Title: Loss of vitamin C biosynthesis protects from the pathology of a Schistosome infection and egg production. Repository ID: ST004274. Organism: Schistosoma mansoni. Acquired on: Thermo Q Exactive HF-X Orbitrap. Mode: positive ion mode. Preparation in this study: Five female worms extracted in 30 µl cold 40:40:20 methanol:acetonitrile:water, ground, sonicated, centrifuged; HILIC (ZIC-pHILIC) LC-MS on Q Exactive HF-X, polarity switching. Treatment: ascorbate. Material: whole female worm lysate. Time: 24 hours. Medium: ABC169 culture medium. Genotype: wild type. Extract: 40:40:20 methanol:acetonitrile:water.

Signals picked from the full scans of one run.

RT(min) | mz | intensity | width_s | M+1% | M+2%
7.36 | 300.469 | 3.9e5 | 18 | - | -
7.36 | 240.099 | 3.7e5 | 7 | - | -
7.36 | 597.150 | 3.0e5 | 9 | - | -
7.36 | 166.063 | 2.1e5 | 12 | - | -
7.38 | 259.107 | 1.7e6 | 9 | - | -
7.38 | 90.047 | 1.1e6 | 5 | - | -
7.38 | 268.104 | 4.1e5 | 10 | - | -
7.38 | 99.055 | 3.7e5 | 10 | - | -
7.38 | 537.514 | 3.1e5 | 8 | - | -
7.38 | 316.162 | 3.0e5 | 12 | - | -
7.38 | 725.242 | 2.9e5 | 10 | - | -
7.38 | 70.022 | 2.2e5 | 10 | - | -
7.40 | 90.039 | 1.6e6 | 20 | - | -
7.40 | 225.409 | 9.8e5 | 7 | - | -
7.40 | 284.105 | 9.8e5 | 9 | - | -
7.40 | 98.984 | 9.1e5 | 10 | - | -
7.40 | 491.178 | 9.0e5 | 20 | - | -
7.40 | 337.090 | 4.4e5 | 16 | - | -
7.40 | 300.471 | 4.1e5 | 15 | - | -
7.40 | 166.026 | 3.6e5 | 12 | - | -
7.40 | 77.864 | 3.3e5 | 17 | - | -
7.42 | 258.136 | 1.5e6 | 7 | - | -
7.42 | 259.206 | 5.5e5 | 15 | - | -
7.42 | 90.280 | 4.0e5 | 6 | - | -
7.42 | 89.830 | 3.5e5 | 7 | - | -
7.42 | 77.875 | 2.6e5 | 33 | - | -
7.42 | 385.153 | 2.5e5 | 10 | - | -
7.44 | 129.065 | 2.0e6 | 16 | - | -
7.44 | 131.081 | 1.6e6 | 16 | - | -
7.44 | 446.158 | 1.4e6 | 9 | - | -
7.44 | 484.113 | 1.3e6 | 10 | 27 | -
7.44 | 468.140 | 9.3e5 | 14 | - | -
7.44 | 230.078 | 8.1e5 | 8 | - | -
7.44 | 91.054 | 3.6e5 | 12 | - | -
7.44 | 483.117 | 3.1e5 | 11 | - | -
7.46 | 250.050 | 1.6e6 | 6 | - | -
7.46 | 91.052 | 1.2e6 | 8 | - | -
7.46 | 70.066 | 5.7e5 | 11 | - | -
7.46 | 217.129 | 4.2e5 | 7 | - | -
7.46 | 116.107 | 2.6e5 | 12 | - | -
7.46 | 760.584 | 2.4e5 | 5 | - | -
7.48 | 719.269 | 7.0e5 | 11 | - | -
7.48 | 72.081 | 1.9e5 | 7 | - | -
7.50 | 741.250 | 3.8e5 | 10 | - | -
7.50 | 79.990 | 2.4e5 | 8 | - | -
7.50 | 116.048 | 2.2e5 | 10 | - | -
7.51 | 88.076 | 1.9e6 | 98 | - | -
7.51 | 126.022 | 7.0e5 | 8 | - | -
7.51 | 757.226 | 3.1e5 | 5 | - | -
7.55 | 191.040 | 1.0e6 | 10 | - | -
7.55 | 207.014 | 5.1e5 | 10 | - | -
7.55 | 286.150 | 3.9e5 | 6 | - | -
7.55 | 150.058 | 2.6e5 | 15 | - | -
7.55 | 318.176 | 1.8e5 | 7 | - | -
7.57 | 401.157 | 4.8e5 | 7 | - | -
7.57 | 586.030 | 2.5e5 | 7 | - | -
7.57 | 187.030 | 1.9e5 | 10 | - | -
7.57 | 223.063 | 1.2e5 | 8 | - | -
7.59 | 210.054 | 1.9e5 | 10 | - | -
7.61 | 147.073 | 1.8e6 | 6 | - | -
7.61 | 147.070 | 7.6e5 | 12 | - | -
7.61 | 229.117 | 6.0e5 | 19 | - | -
7.61 | 317.192 | 5.1e5 | 10 | - | -
7.61 | 564.048 | 4.3e5 | 10 | - | -
7.61 | 702.070 | 4.0e5 | 10 | - | -
7.61 | 130.044 | 3.8e5 | 14 | - | -
7.61 | 446.119 | 3.3e5 | 19 | - | -
7.61 | 130.159 | 1.5e5 | 10 | - | -
7.63 | 343.164 | 1.9e6 | 14 | - | -
7.63 | 147.073 | 1.3e6 | 6 | - | -
7.63 | 130.047 | 1.1e6 | 10 | - | -
7.63 | 130.047 | 1.0e6 | 11 | - | -
7.63 | 686.096 | 9.9e5 | 10 | 25 | -
7.63 | 249.155 | 8.5e5 | 5 | - | -
7.63 | 147.065 | 6.8e5 | 9 | - | -
7.63 | 147.087 | 6.2e5 | 11 | - | -
7.63 | 247.128 | 4.6e5 | 8 | - | -
7.63 | 130.058 | 3.9e5 | 9 | - | -
7.63 | 130.041 | 3.6e5 | 14 | - | -
7.63 | 261.144 | 2.8e5 | 10 | - | -
7.63 | 186.123 | 2.1e5 | 8 | - | -
7.63 | 502.371 | 1.7e5 | 10 | - | -
7.63 | 97.040 | 1.6e5 | 10 | - | -
7.65 | 133.073 | 1.8e6 | 11 | - | -
7.65 | 132.082 | 1.2e6 | 9 | - | -
7.65 | 132.065 | 7.6e5 | 7 | - | -
7.65 | 80.049 | 7.4e5 | 16 | - | -
7.65 | 225.409 | 7.1e5 | 12 | - | -
7.65 | 132.087 | 6.6e5 | 9 | - | -
7.65 | 290.133 | 5.9e5 | 7 | - | -
7.65 | 147.061 | 5.2e5 | 8 | - | -
7.65 | 147.063 | 3.8e5 | 14 | - | -
7.65 | 86.035 | 3.7e5 | 10 | - | -
7.65 | 313.142 | 2.5e5 | 17 | - | -
7.65 | 89.503 | 1.3e5 | 8 | - | -
7.67 | 147.043 | 2.1e6 | 9 | - | -
7.67 | 132.083 | 8.9e5 | 8 | - | -
7.67 | 147.083 | 6.6e5 | 9 | - | -
7.67 | 132.070 | 6.5e5 | 5 | - | -
7.67 | 128.070 | 6.4e5 | 25 | - | -
7.67 | 147.088 | 4.3e5 | 11 | - | -
7.67 | 115.050 | 4.0e5 | 9 | - | -
7.67 | 374.213 | 3.8e5 | 16 | - | -
7.69 | 147.080 | 2.2e6 | 9 | - | -
7.69 | 147.109 | 2.1e6 | 9 | - | -
7.69 | 147.080 | 1.8e6 | 9 | - | -
7.69 | 132.081 | 1.5e6 | 11 | - | -
7.69 | 147.082 | 8.7e5 | 12 | - | -
7.69 | 132.088 | 7.9e5 | 8 | - | -
7.69 | 72.056 | 4.9e5 | 11 | - | -
7.69 | 147.066 | 4.9e5 | 17 | - | -
7.69 | 147.090 | 4.7e5 | 8 | - | -
7.69 | 149.023 | 4.5e5 | 16 | - | -
7.69 | 82.065 | 3.1e5 | 16 | - | -
7.69 | 447.115 | 2.0e5 | 20 | - | -
7.69 | 87.079 | 2.0e5 | 14 | - | -
7.69 | 77.819 | 1.9e5 | 20 | - | -
7.70 | 132.105 | 2.2e6 | 5 | - | -
7.70 | 130.053 | 1.4e6 | 10 | - | -
7.70 | 130.054 | 6.0e5 | 6 | - | -
7.70 | 147.086 | 3.6e5 | 14 | - | -
7.70 | 299.112 | 3.0e5 | 6 | - | -
7.70 | 132.477 | 2.3e5 | 12 | - | -
7.70 | 664.145 | 2.0e5 | 9 | - | -
7.70 | 475.280 | 1.8e5 | 10 | - | -
7.72 | 147.044 | 1.3e6 | 14 | - | -
7.72 | 314.112 | 1.1e6 | 7 | - | -
7.72 | 147.110 | 9.3e5 | 18 | - | -
7.72 | 130.023 | 7.2e5 | 18 | - | -
7.72 | 126.055 | 5.8e5 | 12 | - | -
7.72 | 355.069 | 2.4e5 | 41 | - | -
7.74 | 357.061 | 8.1e5 | 8 | - | -
7.74 | 151.017 | 4.8e5 | 12 | - | -
7.74 | 691.133 | 4.4e5 | 6 | - | -
7.74 | 72.044 | 4.1e5 | 19 | - | -
7.74 | 170.057 | 3.5e5 | 8 | - | -
7.74 | 258.144 | 1.7e5 | 11 | - | -
7.74 | 248.058 | 1.2e5 | 14 | - | -
7.76 | 205.999 | 1.5e6 | 14 | - | -
7.76 | 524.097 | 1.2e6 | 9 | - | -
7.76 | 168.084 | 1.2e6 | 10 | - | -
7.76 | 168.047 | 1.1e6 | 9 | - | -
7.76 | 502.116 | 4.8e5 | 7 | - | -
7.76 | 146.081 | 4.4e5 | 8 | - | -
7.76 | 337.075 | 3.9e5 | 8 | - | -
7.76 | 383.099 | 3.8e5 | 9 | - | -
7.76 | 540.071 | 3.6e5 | 8 | - | -
7.76 | 186.123 | 3.3e5 | 17 | - | -
7.76 | 168.058 | 2.8e5 | 9 | - | -
7.76 | 168.061 | 2.7e5 | 8 | - | -
7.76 | 373.035 | 2.0e5 | 7 | - | -
7.76 | 310.175 | 1.4e5 | 15 | - | -
7.78 | 168.040 | 1.3e6 | 8 | - | -
7.78 | 126.022 | 1.3e6 | 9 | - | -
7.78 | 169.040 | 9.1e5 | 8 | - | -
7.78 | 853.132 | 4.2e5 | 10 | - | -
7.78 | 124.087 | 4.0e5 | 31 | - | -
7.78 | 998.186 | 4.0e5 | 10 | - | -
7.78 | 168.053 | 3.8e5 | 10 | - | -
7.78 | 719.270 | 2.8e5 | 14 | - | -
7.78 | 155.042 | 1.8e5 | 12 | - | -
7.78 | 230.139 | 1.7e5 | 28 | - | -
7.80 | 831.151 | 2.2e6 | 9 | 31 | 13
7.80 | 574.093 | 1.7e6 | 22 | 18 | -
7.80 | 87.055 | 9.6e5 | 8 | - | -
7.80 | 184.068 | 8.4e5 | 7 | - | -
7.80 | 351.109 | 7.3e5 | 8 | - | -
7.80 | 168.049 | 6.8e5 | 8 | - | -
7.80 | 87.044 | 6.3e5 | 8 | - | -
7.80 | 198.076 | 6.1e5 | 18 | - | -
7.80 | 168.085 | 5.6e5 | 9 | - | -
7.80 | 443.154 | 3.4e5 | 8 | - | -
7.80 | 323.144 | 3.4e5 | 8 | - | -
7.80 | 168.030 | 3.1e5 | 9 | - | -
7.80 | 431.235 | 2.7e5 | 8 | - | -
7.80 | 682.142 | 2.7e5 | 6 | - | -
7.80 | 168.032 | 1.7e5 | 6 | - | -
7.80 | 88.021 | 1.5e5 | 18 | - | -
7.80 | 345.126 | 1.3e5 | 14 | - | -
7.82 | 515.105 | 1.8e6 | 8 | 16 | -
7.82 | 542.066 | 1.6e6 | 17 | 19 | -
7.82 | 524.056 | 9.0e5 | 10 | - | -
7.82 | 322.105 | 4.8e5 | 8 | - | -
7.82 | 134.064 | 4.0e5 | 10 | - | -
7.82 | 361.182 | 3.2e5 | 14 | - | -
7.82 | 147.112 | 2.4e5 | 10 | - | -
7.82 | 741.128 | 2.1e5 | 6 | - | -
7.84 | 428.035 | 7.5e5 | 15 | - | -
7.84 | 184.028 | 6.7e5 | 9 | - | -
7.84 | 125.000 | 6.0e5 | 8 | - | -
7.84 | 73.789 | 4.6e5 | 10 | - | -
7.84 | 379.130 | 3.5e5 | 14 | - | -
7.84 | 184.086 | 3.0e5 | 25 | - | -
7.84 | 687.100 | 3.0e5 | 7 | - | -
7.84 | 150.058 | 2.8e5 | 16 | - | -
7.84 | 120.081 | 1.7e5 | 28 | - | -
7.84 | 77.875 | 1.1e5 | 28 | - | -
7.86 | 332.561 | 7.4e5 | 8 | 23 | -
7.86 | 531.135 | 5.6e5 | 8 | - | -
7.86 | 475.126 | 3.7e5 | 9 | - | -
